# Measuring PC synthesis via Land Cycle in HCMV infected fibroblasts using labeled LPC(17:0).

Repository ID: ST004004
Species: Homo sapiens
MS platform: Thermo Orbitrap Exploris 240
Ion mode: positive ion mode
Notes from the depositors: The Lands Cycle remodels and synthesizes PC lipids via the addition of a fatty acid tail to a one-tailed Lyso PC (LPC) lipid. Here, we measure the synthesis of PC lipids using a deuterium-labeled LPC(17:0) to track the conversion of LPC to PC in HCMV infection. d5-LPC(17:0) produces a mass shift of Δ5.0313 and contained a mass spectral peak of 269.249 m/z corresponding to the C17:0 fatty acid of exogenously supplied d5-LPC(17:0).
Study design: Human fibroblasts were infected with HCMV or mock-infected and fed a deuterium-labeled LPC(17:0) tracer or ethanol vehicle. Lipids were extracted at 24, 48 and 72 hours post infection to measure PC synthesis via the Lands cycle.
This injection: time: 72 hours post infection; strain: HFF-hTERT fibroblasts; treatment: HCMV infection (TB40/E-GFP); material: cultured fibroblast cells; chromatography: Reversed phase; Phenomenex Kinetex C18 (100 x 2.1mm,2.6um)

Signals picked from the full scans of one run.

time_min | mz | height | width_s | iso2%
7.06 | 769.5554 | 5.1e5 | 14 | -
7.06 | 937.5762 | 4.5e5 | 7 | -
7.06 | 1309.8350 | 4.4e5 | 4 | -
7.06 | 792.6096 | 3.7e5 | 9 | -
7.06 | 404.2067 | 3.1e5 | 11 | -
7.06 | 512.5035 | 2.9e5 | 5 | -
7.06 | 419.2428 | 1.8e5 | 7 | -
7.06 | 814.4895 | 1.8e5 | 6 | -
7.06 | 746.5108 | 1.8e5 | 7 | -
7.06 | 676.5266 | 1.5e5 | 11 | -
7.06 | 448.2689 | 1.4e5 | 8 | -
7.06 | 251.1641 | 1.3e5 | 19 | -
7.07 | 915.5943 | 3.7e5 | 5 | -
7.07 | 779.5384 | 3.6e5 | 13 | -
7.07 | 864.7041 | 3.4e5 | 3 | -
7.07 | 761.5868 | 2.8e5 | 3 | -
7.07 | 818.5681 | 2.6e5 | 8 | -
7.07 | 511.3735 | 2.6e5 | 4 | -
7.07 | 462.2658 | 2.5e5 | 9 | -
7.07 | 377.2151 | 2.3e5 | 15 | -
7.07 | 678.5427 | 2.1e5 | 14 | -
7.07 | 492.4261 | 2.1e5 | 9 | -
7.07 | 688.5271 | 2.1e5 | 10 | -
7.07 | 624.2358 | 2.0e5 | 7 | -
7.07 | 464.2639 | 2.0e5 | 7 | -
7.07 | 402.2086 | 1.3e5 | 7 | -
7.07 | 787.6030 | 1.2e5 | 9 | -
7.07 | 624.2800 | 1.2e5 | 7 | -
7.07 | 710.5492 | 1.1e5 | 10 | -
7.08 | 466.2586 | 3.4e5 | 25 | -
7.08 | 824.5789 | 2.9e5 | 4 | -
7.08 | 420.2188 | 2.1e5 | 10 | -
7.08 | 517.4465 | 1.6e5 | 15 | -
7.10 | 755.0362 | 4.4e5 | 7 | -
7.10 | 972.7329 | 4.0e5 | 3 | -
7.10 | 654.9015 | 3.1e5 | 4 | -
7.10 | 817.5082 | 2.8e5 | 3 | -
7.10 | 816.5053 | 2.8e5 | 11 | -
7.10 | 739.5712 | 2.8e5 | 10 | -
7.10 | 813.4971 | 2.6e5 | 16 | -
7.10 | 884.4921 | 2.3e5 | 11 | -
7.10 | 892.5975 | 2.2e5 | 8 | -
7.10 | 542.4259 | 1.8e5 | 8 | -
7.11 | 808.4849 | 3.8e5 | 5 | -
7.11 | 800.5792 | 3.8e5 | 6 | -
7.11 | 760.4847 | 3.7e5 | 6 | -
7.11 | 662.4997 | 3.0e5 | 10 | -
7.11 | 423.2142 | 3.0e5 | 123 | -
7.11 | 632.4178 | 2.9e5 | 3 | -
7.11 | 890.5093 | 2.5e5 | 11 | -
7.11 | 672.4955 | 2.3e5 | 5 | -
7.11 | 654.3996 | 2.1e5 | 6 | -
7.11 | 572.4367 | 1.9e5 | 8 | -
7.11 | 624.2860 | 1.4e5 | 21 | -
7.12 | 576.4958 | 4.0e5 | 4 | -
7.12 | 903.5939 | 2.6e5 | 4 | -
7.12 | 524.5034 | 2.5e5 | 3 | -
7.12 | 339.3450 | 1.3e5 | 20 | -
7.14 | 766.4749 | 4.6e5 | 4 | -
7.14 | 920.6204 | 4.5e5 | 7 | -
7.14 | 814.6029 | 3.3e5 | 3 | -
7.14 | 394.3468 | 2.8e5 | 12 | -
7.14 | 757.0532 | 2.6e5 | 5 | -
7.14 | 1464.0994 | 2.3e5 | 7 | -
7.14 | 479.3195 | 1.6e5 | 23 | -
7.14 | 479.3921 | 1.3e5 | 5 | -
7.15 | 812.4933 | 5.0e5 | 11 | -
7.15 | 925.5754 | 4.0e5 | 3 | -
7.15 | 799.5446 | 3.2e5 | 3 | -
7.15 | 794.5894 | 2.7e5 | 5 | -
7.15 | 568.3629 | 2.3e5 | 32 | -
7.15 | 279.1589 | 2.0e5 | 11 | -
7.15 | 400.1811 | 1.9e5 | 15 | -
7.15 | 672.6046 | 1.5e5 | 11 | -
7.15 | 279.0933 | 1.5e5 | 6 | -
7.16 | 1357.8322 | 4.9e5 | 7 | -
7.16 | 710.5112 | 2.7e5 | 5 | -
7.16 | 860.5395 | 2.2e5 | 24 | -
7.18 | 1335.8513 | 4.8e5 | 4 | -
7.18 | 762.5800 | 4.4e5 | 11 | -
7.18 | 840.5155 | 2.4e5 | 15 | -
7.18 | 612.1806 | 2.2e5 | 7 | -
7.18 | 437.2727 | 2.0e5 | 24 | -
7.18 | 866.6250 | 1.8e5 | 5 | -
7.18 | 586.4520 | 1.6e5 | 15 | -
7.18 | 509.5037 | 1.3e5 | 5 | -
7.19 | 834.5013 | 3.3e5 | 5 | -
7.19 | 856.5838 | 3.0e5 | 12 | -
7.21 | 842.6250 | 5.0e5 | 7 | -
7.21 | 962.6759 | 5.0e5 | 5 | -
7.21 | 849.5406 | 3.9e5 | 15 | -
7.21 | 865.5274 | 3.7e5 | 13 | -
7.21 | 540.5347 | 3.3e5 | 11 | -
7.21 | 726.5037 | 3.0e5 | 5 | -
7.21 | 816.5645 | 2.4e5 | 11 | -
7.21 | 761.2176 | 1.4e5 | 8 | -
7.21 | 528.4105 | 1.3e5 | 30 | -
7.22 | 489.2245 | 4.1e5 | 11 | -
7.22 | 872.5370 | 3.0e5 | 13 | -
7.22 | 464.2641 | 1.7e5 | 8 | -
